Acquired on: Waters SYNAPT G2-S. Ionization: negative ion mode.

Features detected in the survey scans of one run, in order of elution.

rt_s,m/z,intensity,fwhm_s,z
107,287.077,1.8e3,17,-
107,290.033,1.2e3,20,-
107,220.064,6.2e2,17,-
111,371.082,1.5e3,17,-
111,115.040,1.4e3,20,-
111,298.040,5.8e2,37,-
111,154.050,4.8e2,17,-
116,276.054,2.1e3,12,-
116,435.140,8.4e2,25,-
116,175.061,6.9e2,20,-
119,189.077,2.1e3,21,-
119,258.008,1.8e3,20,-
119,419.154,1.7e3,61,-
119,379.063,1.7e3,29,-
119,314.135,1.3e3,29,-
123,345.081,2.3e3,17,-
123,359.097,2.1e3,29,-
123,429.102,2.0e3,16,-
123,231.087,1.6e3,29,-
123,403.123,1.4e3,21,-
123,195.029,1.1e3,25,-
123,187.061,9.5e2,29,-
128,393.138,2.0e3,37,-
128,169.014,1.9e3,21,-
128,417.138,1.9e3,58,-
128,164.035,1.1e3,32,-
128,190.051,1.0e3,46,-
128,405.138,9.6e2,17,-
131,129.056,2.2e3,36,-
131,387.126,2.2e3,17,-
131,176.029,1.2e3,62,-
131,191.035,9.8e2,51,-
131,443.119,7.5e2,17,-
148,325.038,1.2e3,29,-
148,303.054,1.1e3,29,-
148,257.103,1.0e3,58,-
152,429.133,1.7e3,20,-
152,391.159,1.1e3,34,-
152,167.021,8.2e2,25,-
157,383.133,1.8e3,22,-
157,311.160,1.6e3,22,-
157,292.121,1.5e3,32,-
157,425.107,1.5e3,46,-
157,345.118,1.4e3,41,-
157,441.135,1.2e3,25,-
157,381.082,1.2e3,29,-
157,344.115,8.3e2,22,-
160,308.117,1.7e3,24,-
160,103.004,1.6e3,37,-
160,261.134,1.4e3,41,-
160,393.174,1.3e3,49,-
165,351.147,1.9e3,29,-
165,331.103,1.7e3,25,-
165,447.186,1.5e3,29,-
165,254.103,8.6e2,37,-
165,389.144,7.7e2,17,-
169,177.056,1.6e3,53,-
169,271.154,9.4e2,34,-
169,461.202,6.2e2,73,-
174,409.112,1.8e3,41,-
174,351.068,1.6e3,20,-
174,265.072,9.2e2,52,-
181,297.006,8.9e2,25,-
186,523.050,7.5e2,32,-
189,205.049,7.9e2,32,-
189,311.021,5.3e2,29,-
194,445.206,2.2e3,25,-
194,256.119,1.8e3,33,-
194,315.181,1.2e3,32,-
194,161.025,8.6e2,33,-
194,355.174,6.8e2,25,-
194,213.113,6.6e2,45,-
194,287.023,5.9e2,57,-
194,326.162,4.4e2,24,-
197,181.087,2.2e3,17,-
197,263.103,2.1e3,32,-
197,325.038,1.8e3,20,-
197,299.160,1.6e3,24,-
197,195.051,1.5e3,17,-
197,329.123,1.3e3,28,-
197,467.155,7.5e2,25,-
202,299.022,1.8e3,15,-
202,346.132,1.6e3,28,-
202,215.071,1.5e3,24,-
202,461.103,1.3e3,15,-
202,303.107,1.2e3,37,-
202,405.119,1.1e3,32,-
202,389.144,9.5e2,42,-
202,469.130,9.4e2,42,-
202,317.036,7.8e2,25,-
202,191.071,7.4e2,24,-
202,199.134,5.5e2,24,-
202,315.053,5.2e2,32,-
202,163.076,4.6e2,32,-
206,278.102,2.2e3,20,-
206,507.147,2.0e3,15,-
206,333.137,1.9e3,17,-
206,263.091,1.7e3,28,-
206,207.103,1.2e3,24,-
206,495.221,9.2e2,15,-
206,149.061,9.1e2,17,-
206,433.171,7.3e2,32,-
206,271.028,7.3e2,17,-
206,305.103,5.4e2,37,-
209,229.108,2.1e3,20,-
209,430.214,1.8e3,32,-
209,297.043,1.7e3,20,-
209,303.054,1.7e3,24,-
209,431.191,1.5e3,53,-
209,251.091,1.4e3,20,-
209,333.191,1.4e3,33,-
209,407.191,1.2e3,57,-
209,307.116,9.5e2,15,-
209,215.129,5.8e2,28,-
209,469.165,5.0e2,28,-
209,101.941,4.7e2,33,-
214,253.107,1.6e3,25,-
214,313.165,1.5e3,28,-
214,451.120,1.3e3,42,-
214,239.903,6.9e2,33,-
214,605.196,5.9e2,20,-
218,313.038,2.1e3,20,-
218,223.095,1.7e3,25,-
218,489.138,1.6e3,28,-
218,181.087,1.5e3,33,-
218,775.240,1.4e3,37,-
218,249.077,1.2e3,37,-
218,409.115,1.0e3,28,-
218,130.966,7.0e2,45,-
218,460.064,5.8e2,40,-
218,261.074,5.3e2,33,-
218,373.148,4.9e2,40,-
218,253.144,4.1e2,21,-
222,669.259,1.9e3,17,-
222,599.172,1.7e3,17,-
222,103.004,1.3e3,21,-
222,257.082,9.4e2,40,-
222,217.049,7.0e2,37,-
222,151.076,4.7e2,37,-
226,297.043,1.6e3,13,-
226,318.137,9.7e2,33,-
226,229.087,7.0e2,21,-
226,389.179,4.4e2,29,-
231,415.158,1.9e3,29,-
231,301.038,1.5e3,20,-
234,283.119,1.8e3,44,-
234,322.132,1.8e3,37,-
234,335.135,9.3e2,40,-
238,363.016,1.7e3,17,-
238,617.045,1.5e3,33,-
238,239.129,8.8e2,42,-
238,297.100,7.7e2,20,-
243,452.984,1.4e3,20,-
243,229.144,1.3e3,29,-
243,293.104,2.9e2,37,-
246,377.145,2.2e3,37,-
246,201.023,1.3e3,20,-
251,397.114,1.4e3,32,-
251,423.127,7.0e2,86,-
251,549.060,5.9e2,29,-
255,343.085,1.9e3,13,-
255,360.136,1.6e3,28,-
255,386.154,1.4e3,12,-
255,533.153,8.8e2,24,-
255,267.135,8.5e2,29,-
255,356.115,6.4e2,57,-
255,205.050,4.3e2,24,-
259,242.996,1.6e3,29,-
259,213.113,6.8e2,50,-
259,528.117,6.6e2,24,-
263,309.133,2.1e3,40,-
263,539.248,1.8e3,33,1
263,249.079,1.2e3,24,-
263,269.139,8.9e2,15,-
263,235.096,8.0e2,24,-
263,376.166,4.9e2,33,-
266,185.119,2.1e3,24,-
266,471.185,2.0e3,33,-
266,554.129,1.0e3,24,-
266,400.133,1.0e3,29,-
266,316.122,9.3e2,86,-
266,519.150,9.1e2,28,-
266,310.107,3.8e2,24,-
271,103.004,2.1e3,25,-
271,441.138,2.0e3,28,-
271,497.237,1.3e3,28,-
271,209.118,1.0e3,45,-
271,287.090,7.8e2,28,-
271,407.134,6.8e2,40,-
271,439.160,5.8e2,32,-
271,316.947,4.5e2,33,-
275,387.183,1.4e3,12,-
275,377.180,1.1e3,25,-
275,287.053,9.3e2,33,-
275,387.129,5.6e2,42,-
279,759.245,2.2e3,50,-
279,742.232,1.5e3,28,-
279,473.184,4.4e2,49,-
279,621.221,3.8e2,28,-
283,415.156,2.1e3,17,-
283,527.081,6.3e2,28,-
288,359.081,2.0e3,28,-
288,281.010,1.8e3,37,-
288,451.123,1.4e3,24,-
288,277.165,1.0e3,28,-
288,201.055,6.8e2,32,-
288,291.089,5.0e2,40,-
291,231.124,1.7e3,20,-
291,541.265,1.5e3,28,-
291,245.082,1.1e3,25,-
295,509.238,1.8e3,15,-
295,449.202,1.6e3,15,-
295,617.103,1.4e3,28,-
295,384.156,1.4e3,12,-
295,367.136,1.0e3,41,-
295,549.232,7.7e2,33,-
295,341.031,6.8e2,25,-
300,495.222,2.3e3,15,-
300,494.055,1.9e3,28,-
300,485.071,1.6e3,25,1
300,262.111,1.3e3,23,-
300,405.109,7.7e2,25,-
300,313.038,6.1e2,32,-
303,293.103,7.9e2,20,-
303,475.198,5.5e2,17,-
303,397.858,4.1e2,80,-
303,134.062,3.5e2,36,-
303,194.906,2.9e2,56,-
308,267.159,1.5e3,13,-
308,291.124,1.5e3,28,-
308,183.102,1.3e3,48,-
308,101.941,1.0e3,97,-
308,611.265,8.5e2,16,-
308,329.100,7.6e2,20,-
308,253.143,3.0e2,28,-
311,181.087,1.3e3,20,-
311,137.097,1.2e3,40,-
311,259.061,1.2e3,28,-
311,447.185,1.2e3,25,-
311,239.128,1.2e3,15,-
311,257.175,1.2e3,28,-
311,316.947,6.6e2,48,-
311,423.127,5.7e2,28,-
311,357.100,4.6e2,28,-
311,545.197,4.1e2,28,-
316,225.113,1.4e3,20,-
316,268.870,2.2e2,32,-
320,333.092,2.2e3,12,-
320,301.071,1.7e3,28,-
320,567.069,1.5e3,32,-
320,387.238,1.4e3,28,-
320,577.025,8.9e2,25,-
320,181.123,8.4e2,25,-
320,327.076,7.4e2,20,-
320,497.237,6.1e2,45,-
320,282.135,4.0e2,25,-
320,329.871,2.7e2,40,-
320,407.850,2.3e2,32,-
323,413.216,2.2e3,28,-
323,429.137,1.2e3,15,-
323,229.017,1.1e3,20,-
323,503.153,8.8e2,15,-
323,195.913,8.2e2,90,-
323,146.961,5.5e2,105,-
323,384.932,3.5e2,60,-
323,317.880,3.1e2,28,-
328,145.931,1.7e3,81,-
328,407.191,1.6e3,20,-
328,239.903,1.5e3,85,-
328,248.960,1.4e3,52,-
328,130.966,1.2e3,53,-
328,180.973,7.9e2,45,-
328,471.147,7.6e2,20,-
328,242.943,6.8e2,56,-
328,178.051,6.5e2,82,-
331,235.926,1.2e3,45,-
331,507.145,1.1e3,13,-
331,243.880,6.0e2,93,-
331,207.931,3.0e2,32,-
336,703.145,2.0e3,23,-
336,337.076,1.5e3,28,-
336,429.165,9.4e2,21,-
336,771.130,7.9e2,28,-
336,285.134,7.7e2,16,-
336,289.885,5.9e2,56,-
339,318.137,1.4e3,33,-
339,219.065,1.3e3,17,-
339,151.923,1.0e3,73,-
339,181.087,9.5e2,20,-
339,341.157,9.3e2,28,-
339,349.201,5.7e2,33,-
339,362.152,5.3e2,36,-
339,254.926,3.9e2,28,-
339,167.918,3.2e2,56,-
344,414.082,2.1e3,28,-
344,391.104,1.9e3,12,-
344,429.193,1.5e3,15,-
344,425.110,5.7e2,17,-
348,471.183,2.0e3,24,-
348,399.161,1.9e3,17,-
348,229.144,1.6e3,17,-
348,451.120,1.5e3,25,-
348,359.077,1.3e3,15,-
348,428.194,6.4e2,28,-
348,247.094,5.7e2,28,-
351,265.106,2.1e3,15,-
351,455.153,1.9e3,20,-
351,437.142,1.9e3,15,-
351,451.157,1.9e3,49,-
351,289.066,1.3e3,45,-
351,397.146,1.2e3,44,-
351,489.100,1.0e3,37,-
351,375.070,7.8e2,17,-
351,253.107,7.7e2,28,-
351,353.032,6.9e2,33,-
351,390.195,6.6e2,24,-
351,499.176,4.6e2,37,-
351,465.129,3.0e2,28,-
356,449.238,1.7e3,32,-
356,389.148,1.1e3,32,-
360,501.231,2.2e3,58,-
360,391.159,2.1e3,36,-
360,483.184,1.4e3,34,-
360,284.150,9.8e2,41,-
360,232.058,8.3e2,49,-
360,343.139,7.3e2,28,-
360,207.066,5.1e2,53,-
364,449.202,1.9e3,20,-
364,461.201,1.5e3,29,-
364,349.150,1.3e3,29,-
364,505.189,7.6e2,25,-
368,309.133,2.2e3,29,-
368,381.137,2.2e3,12,-
368,259.155,2.2e3,37,-
368,413.142,2.1e3,25,-
368,185.118,2.0e3,17,-
368,419.190,1.5e3,13,-
368,443.152,1.5e3,25,-
368,247.074,1.5e3,32,-
368,447.128,1.0e3,29,-
373,285.170,2.2e3,37,-
373,499.216,1.9e3,50,-
373,667.378,1.2e3,29,-
373,457.170,8.0e2,52,-
373,433.151,7.4e2,34,-
376,179.108,2.0e3,25,-
376,348.148,1.3e3,37,-
376,547.217,1.1e3,32,-
376,463.217,1.0e3,25,-
376,395.189,8.9e2,29,-
380,344.154,1.7e3,20,-
380,511.220,1.5e3,25,-
380,473.200,1.3e3,46,-
380,341.197,9.0e2,37,-
380,459.185,8.4e2,49,-
380,375.202,8.0e2,29,-
380,385.222,7.8e2,41,-
380,491.212,6.5e2,37,-
385,423.165,2.1e3,29,-
385,283.165,1.8e3,49,-
385,183.103,1.7e3,34,-
385,544.257,1.6e3,38,-
385,545.259,1.4e3,46,-
385,362.164,1.4e3,50,-
385,209.119,1.3e3,25,-
385,487.217,1.2e3,41,-
385,360.148,1.0e3,41,-
388,221.083,2.0e3,13,-
388,255.160,1.9e3,70,-
388,276.127,1.3e3,21,-
388,357.191,5.6e2,42,-
393,373.148,1.9e3,26,-
393,401.180,1.6e3,54,-
393,358.169,1.4e3,24,-
393,325.201,1.1e3,53,-
393,374.164,1.0e3,58,-
393,348.184,1.0e3,45,-
393,371.243,5.5e2,61,-
397,757.265,1.8e3,29,-
397,311.150,1.8e3,36,-
397,387.238,1.6e3,55,-
397,533.294,1.5e3,33,-
397,239.165,6.1e2,29,-
402,129.019,1.5e3,38,-
402,524.220,1.2e3,24,-
402,489.232,1.1e3,34,-
402,793.290,1.0e3,21,-
406,507.220,2.2e3,33,-
406,541.092,2.1e3,21,-
406,464.237,1.6e3,38,-
406,325.165,1.2e3,26,-
406,504.035,1.2e3,21,-
406,475.253,1.2e3,62,-
406,181.124,1.1e3,43,-
406,367.212,1.1e3,92,-
406,819.303,1.1e3,29,-
406,461.184,9.1e2,33,-
406,530.296,8.7e2,43,-
406,411.237,7.2e2,38,-
409,362.200,1.3e3,29,-
